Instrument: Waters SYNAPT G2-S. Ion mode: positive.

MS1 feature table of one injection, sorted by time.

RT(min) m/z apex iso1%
12.73 444.165 4.7e2 -
12.73 533.216 4.1e2 -
12.73 307.124 7.7e2 -
12.73 505.234 4.2e2 -
12.73 489.196 6.3e2 -
12.73 578.252 4.2e2 -
12.74 466.218 7.7e2 -
12.74 374.333 4.6e2 -
12.74 474.180 4.2e2 -
12.74 719.313 5.7e2 -
12.74 524.217 5.3e2 -
12.74 480.218 4.7e2 -
12.75 409.175 6.8e2 -
12.75 467.227 4.3e2 -
12.75 375.093 7.1e2 -
12.75 422.187 6.3e2 -
12.75 309.003 5.1e2 -
12.75 240.229 7.2e2 -
12.75 556.235 7.0e2 -
12.75 621.282 5.6e2 57
12.76 630.270 7.5e2 -
12.76 241.268 6.2e2 -
12.76 362.366 4.8e2 -
12.76 610.176 4.6e2 -
12.76 906.239 6.0e2 -
12.76 206.991 4.5e2 -
12.77 485.199 4.8e2 -
12.77 674.313 5.0e2 -
12.77 378.159 5.4e2 -
12.77 270.141 4.4e2 -
12.77 644.264 4.3e2 -
12.77 676.305 4.3e2 -
12.78 907.245 4.7e2 -
12.78 588.199 7.6e2 -
12.78 518.169 5.2e2 -
12.78 452.201 4.2e2 -
12.78 604.277 4.2e2 -
12.78 635.300 4.1e2 -
12.79 416.150 6.9e2 -
12.79 180.100 5.8e2 -
12.79 670.262 5.2e2 -
12.79 687.285 4.1e2 -
12.79 515.207 7.0e2 -
12.79 631.265 4.9e2 -
12.80 719.322 4.5e2 -
12.80 329.104 6.9e2 -
12.80 659.236 5.5e2 -
12.80 400.134 5.2e2 -
12.81 604.273 5.8e2 -
12.81 745.335 4.2e2 -
12.82 417.157 6.9e2 -
12.82 701.306 6.1e2 -
12.82 564.262 5.4e2 -
12.82 746.344 4.1e2 -
12.82 576.263 6.1e2 -
12.82 907.244 5.4e2 -
12.82 362.359 5.0e2 -
12.82 415.162 5.0e2 -
12.82 772.342 4.7e2 -
12.82 559.228 7.6e2 -
12.82 752.222 5.7e2 -
12.82 537.254 5.3e2 -
12.83 417.162 7.7e2 -
12.83 272.091 4.4e2 -
12.83 489.200 4.3e2 -
12.83 631.269 4.1e2 -
12.84 307.123 6.3e2 -
12.84 364.134 6.2e2 -
12.84 515.210 5.2e2 -
12.84 453.180 5.1e2 -
12.84 560.227 4.9e2 -
12.84 745.346 4.6e2 -
12.84 524.217 4.5e2 -
12.85 686.190 6.9e2 -
12.85 556.234 5.6e2 -
12.85 760.198 4.9e2 -
12.88 488.202 7.9e2 -
12.88 908.242 6.0e2 -
12.88 560.220 4.3e2 -
12.89 576.264 5.2e2 -
12.90 670.261 4.8e2 -
12.90 501.186 7.8e2 -
12.90 635.296 4.6e2 -
12.90 675.304 4.4e2 -
12.90 275.090 4.2e2 -
12.90 533.222 6.3e2 -
12.90 320.112 4.6e2 -
12.90 296.290 4.4e2 -
12.90 486.182 4.2e2 -
12.91 785.331 4.3e2 -
12.91 761.206 5.6e2 -
12.91 604.266 5.5e2 -
12.91 351.149 5.2e2 -
12.91 551.249 4.4e2 -
12.91 175.116 6.0e2 -
12.91 400.136 5.3e2 -
12.92 214.250 8.4e2 -
12.92 375.094 5.3e2 -
12.92 258.275 5.1e2 -
12.93 630.268 8.3e2 -
12.93 701.311 4.9e2 -
12.93 686.237 4.7e2 -
12.93 573.224 4.3e2 -
12.93 727.120 4.7e2 -
12.93 329.105 4.4e2 -
12.93 537.260 6.4e2 -
12.93 489.187 4.2e2 -
12.94 286.306 5.4e2 -
12.94 480.213 5.2e2 -
12.94 528.190 4.6e2 -
12.94 349.323 4.5e2 -
12.95 462.183 6.9e2 -
12.95 502.189 5.4e2 -
12.95 329.110 5.1e2 -
12.95 758.332 4.3e2 -
12.95 346.129 7.9e2 -
12.95 577.245 7.5e2 -
12.95 727.113 6.3e2 -
12.95 615.194 4.1e2 -
12.95 604.267 4.7e2 -
12.96 644.266 6.2e2 -
12.96 714.289 5.7e2 -
12.97 462.201 4.6e2 -
12.98 701.306 5.8e2 -
12.98 493.229 5.1e2 -
12.98 621.284 4.7e2 -
12.98 741.294 4.5e2 -
12.98 363.155 4.4e2 -
12.98 434.188 4.3e2 -
12.98 834.238 4.2e2 -
12.99 610.174 6.9e2 -
12.99 906.242 6.4e2 -
12.99 309.002 4.5e2 -
12.99 488.205 4.4e2 -
12.99 551.253 4.2e2 -
12.99 156.960 5.9e2 -
13.00 515.208 6.0e2 -
13.00 556.242 4.6e2 -
13.00 489.199 4.3e2 -
13.00 374.334 5.1e2 -
13.00 646.323 4.8e2 -
13.00 412.211 4.3e2 -
13.01 199.105 8.4e2 -
13.01 604.274 5.9e2 -
13.01 550.244 8.4e2 49
13.01 833.226 8.4e2 -
13.01 537.259 6.6e2 -
13.02 745.340 6.4e2 -
13.02 324.141 5.5e2 -
13.02 180.100 4.8e2 -
13.03 485.198 4.7e2 -
13.03 296.290 4.3e2 -
13.03 329.105 4.6e2 -
13.04 502.195 5.1e2 -
13.04 557.217 6.5e2 -
13.04 647.294 4.6e2 -
13.04 378.159 4.5e2 -
13.05 550.249 5.6e2 -
13.05 556.233 5.2e2 -
13.05 545.216 4.4e2 -
13.05 761.211 4.1e2 -
13.05 615.200 4.7e2 -
13.06 503.205 4.7e2 -
13.06 670.259 4.6e2 -
13.06 621.275 4.6e2 -
13.06 741.295 4.6e2 -
13.06 515.524 6.6e2 -
13.06 630.274 5.3e2 -
13.06 715.302 4.3e2 -
13.07 328.315 5.2e2 -
13.07 560.222 4.6e2 -
13.07 416.149 7.2e2 -
13.07 486.182 5.0e2 -
13.07 206.993 5.3e2 -
13.07 701.317 4.9e2 -
13.07 397.136 4.2e2 -
13.07 674.295 4.1e2 -
13.08 573.228 5.9e2 -
13.08 564.261 4.5e2 -
13.08 528.188 4.3e2 -
13.08 560.233 5.5e2 -
13.08 374.335 4.7e2 -
13.08 546.204 4.5e2 -
13.09 329.101 7.9e2 -
13.09 648.276 5.2e2 -
13.09 556.237 4.5e2 -
13.09 730.269 4.9e2 -
13.09 621.284 4.8e2 -
13.09 202.177 4.1e2 -
13.10 588.202 8.0e2 37
13.10 682.343 4.6e2 -
13.10 622.292 4.2e2 -
13.10 242.280 5.4e2 -
13.10 716.328 4.6e2 -
13.10 280.093 4.6e2 -
13.11 604.269 6.1e2 -
13.11 741.295 5.0e2 -
13.11 320.110 5.0e2 -
13.11 686.196 4.6e2 -
13.11 254.116 4.1e2 -
13.11 533.235 5.4e2 -
13.11 400.134 6.9e2 -
13.11 307.122 5.9e2 -
13.12 751.225 7.4e2 -
13.12 564.263 7.1e2 -
13.12 559.227 5.6e2 -
13.14 907.238 5.0e2 -
13.14 616.250 4.6e2 -
13.16 345.081 4.5e2 -
13.16 480.208 4.6e2 -
13.17 686.189 7.4e2 37
13.17 422.188 7.0e2 -
13.17 241.267 4.5e2 -
13.18 714.304 4.3e2 -
13.18 599.227 5.4e2 -
13.18 761.208 5.3e2 -
13.18 505.233 4.7e2 -
13.18 268.260 4.2e2 -
13.19 701.302 6.6e2 -
13.19 686.234 4.6e2 -
13.19 487.497 6.2e2 -
13.19 349.322 4.6e2 -
13.19 320.109 4.8e2 -
13.19 719.322 4.5e2 -
13.20 630.266 8.0e2 -
13.20 588.197 7.7e2 48
13.20 493.223 5.9e2 -
13.20 462.182 5.6e2 -
13.20 242.280 5.4e2 -
13.20 431.154 4.3e2 -
13.20 630.273 6.6e2 -
13.20 280.114 6.3e2 -
13.21 59.060 7.1e2 -
13.21 556.236 5.1e2 -
13.21 480.214 4.7e2 -
13.21 399.353 4.3e2 -
13.21 644.264 6.5e2 -
13.21 356.110 5.4e2 -
13.21 717.857 5.4e2 -
13.21 701.311 5.1e2 -
13.21 557.216 4.9e2 -
13.21 502.192 4.8e2 -
13.22 687.290 5.1e2 -
13.22 329.108 5.0e2 -
13.22 524.215 4.6e2 -
13.22 615.194 4.5e2 -
13.23 351.149 4.1e2 -
13.23 515.207 5.0e2 -
13.23 631.270 5.0e2 -
13.23 434.190 4.5e2 -
13.23 758.095 4.3e2 -
13.24 417.161 8.0e2 -
13.24 364.136 4.4e2 -
13.24 378.159 4.3e2 -
13.24 533.219 6.1e2 -
13.24 648.283 5.2e2 -
13.24 280.092 4.8e2 -
13.24 471.174 4.7e2 -
13.24 550.252 7.4e2 -
13.24 785.331 5.5e2 -
13.24 170.975 5.4e2 -
13.24 751.213 5.0e2 -
13.24 907.242 5.0e2 -
13.24 702.326 4.4e2 -
13.25 346.304 8.3e2 -
13.25 506.208 7.0e2 39
13.25 180.099 5.4e2 -
13.25 556.228 5.1e2 -
13.25 163.040 5.0e2 -
13.25 906.244 5.0e2 -
13.25 981.260 4.4e2 -
13.25 485.197 5.6e2 -
13.25 329.102 5.5e2 -
13.26 604.275 6.0e2 -
13.26 608.301 4.2e2 -
13.26 258.275 5.2e2 -
13.26 515.211 5.0e2 -
13.26 908.243 4.7e2 -
13.26 320.110 4.5e2 -
13.26 772.340 4.4e2 -
13.27 564.259 5.8e2 -
13.27 577.249 4.8e2 -
13.27 286.306 4.3e2 -
13.27 573.225 4.8e2 -
13.28 505.225 5.6e2 -
13.28 447.131 4.6e2 -
13.28 268.296 4.6e2 -
13.28 666.289 4.2e2 -
13.28 610.807 4.1e2 -
13.28 589.201 4.5e2 -
13.28 510.251 4.4e2 -
13.28 359.118 7.4e2 -
13.28 635.298 5.6e2 -
13.28 324.151 5.0e2 -
13.28 533.233 4.5e2 -
13.28 545.212 4.2e2 -
13.29 515.528 7.4e2 -
13.29 630.272 6.9e2 -
13.29 714.297 7.8e2 -
13.29 649.285 5.1e2 -
13.29 524.215 4.9e2 -
13.29 329.099 4.8e2 -
13.30 564.265 4.2e2 -
13.30 686.185 6.9e2 -
13.30 296.290 5.2e2 -
13.30 418.146 4.4e2 -
13.30 745.337 4.7e2 -
13.30 518.166 4.6e2 -
13.31 551.249 4.9e2 -
13.31 453.181 4.5e2 -
13.33 427.145 4.1e2 -
13.33 486.182 5.9e2 -
13.33 760.195 5.8e2 77
13.33 515.204 5.0e2 -
13.34 374.136 5.1e2 -
13.34 428.029 6.1e2 -
13.34 175.116 4.6e2 -
13.34 630.277 4.3e2 -
13.35 375.092 7.7e2 -
13.35 603.280 6.7e2 -
13.35 537.260 5.4e2 -
13.35 686.233 5.2e2 -
13.35 462.195 4.9e2 -
13.35 719.314 4.8e2 -
13.36 362.363 5.2e2 -
13.36 761.197 5.0e2 -
13.36 573.234 5.0e2 -
13.36 533.225 4.6e2 -
13.36 577.245 7.4e2 -
13.36 374.336 5.1e2 -
13.36 646.324 4.5e2 -
13.36 186.055 8.6e2 -
13.37 208.093 6.5e2 -
13.37 329.103 5.8e2 -
13.37 462.185 5.7e2 -
13.37 730.265 4.8e2 -
13.38 577.241 6.7e2 56
13.41 364.135 5.2e2 -
13.41 759.215 7.0e2 -
13.42 717.350 5.7e2 -
13.42 681.837 4.5e2 -
13.43 345.083 4.1e2 -
13.43 832.218 5.5e2 -
13.43 616.250 4.3e2 -
13.44 417.167 4.8e2 -
13.45 715.302 6.2e2 -
13.45 467.225 5.1e2 -
13.45 361.136 4.1e2 -
13.45 506.209 7.5e2 -
13.45 533.239 4.8e2 -
13.45 674.319 4.8e2 -
13.45 604.269 4.4e2 -
13.45 206.991 6.2e2 -
13.45 489.200 4.7e2 -
13.45 390.158 4.4e2 -
13.46 533.231 5.9e2 -
13.46 644.266 5.6e2 -
13.46 586.243 4.7e2 -
13.46 908.239 4.4e2 -
13.47 319.127 7.3e2 -
13.47 741.294 4.3e2 -
13.47 275.090 4.1e2 -
13.47 503.198 5.3e2 -
13.47 551.242 4.8e2 -
13.47 480.210 4.6e2 -
13.47 462.197 4.5e2 -
13.47 772.339 4.3e2 -
13.49 391.147 6.4e2 -
13.49 418.146 4.1e2 -
13.50 356.106 5.9e2 -
13.50 453.181 4.4e2 -
13.50 675.308 4.6e2 -
13.51 760.203 7.9e2 -
13.51 324.143 5.9e2 -
13.51 648.282 5.1e2 -
13.51 701.311 4.8e2 -
13.51 493.219 4.4e2 -
13.51 816.377 5.5e2 -
13.51 286.306 4.4e2 -
13.52 409.176 6.5e2 -
13.52 422.185 5.4e2 -
13.52 611.173 4.7e2 -
13.52 485.199 4.7e2 -
13.53 597.305 4.6e2 -
13.53 564.266 4.2e2 -
13.53 158.949 6.0e2 -
13.53 433.157 6.0e2 -
13.53 772.339 5.8e2 -
13.53 761.210 5.6e2 -
13.53 635.301 5.2e2 -
13.54 545.214 6.0e2 -
13.54 351.150 4.9e2 -
13.54 559.224 4.6e2 -
13.54 701.309 4.2e2 -
13.54 730.270 6.1e2 -
13.54 435.177 5.8e2 -
13.54 908.241 4.8e2 -
13.55 760.201 7.4e2 -
13.55 524.220 5.0e2 -
13.55 483.249 4.8e2 -
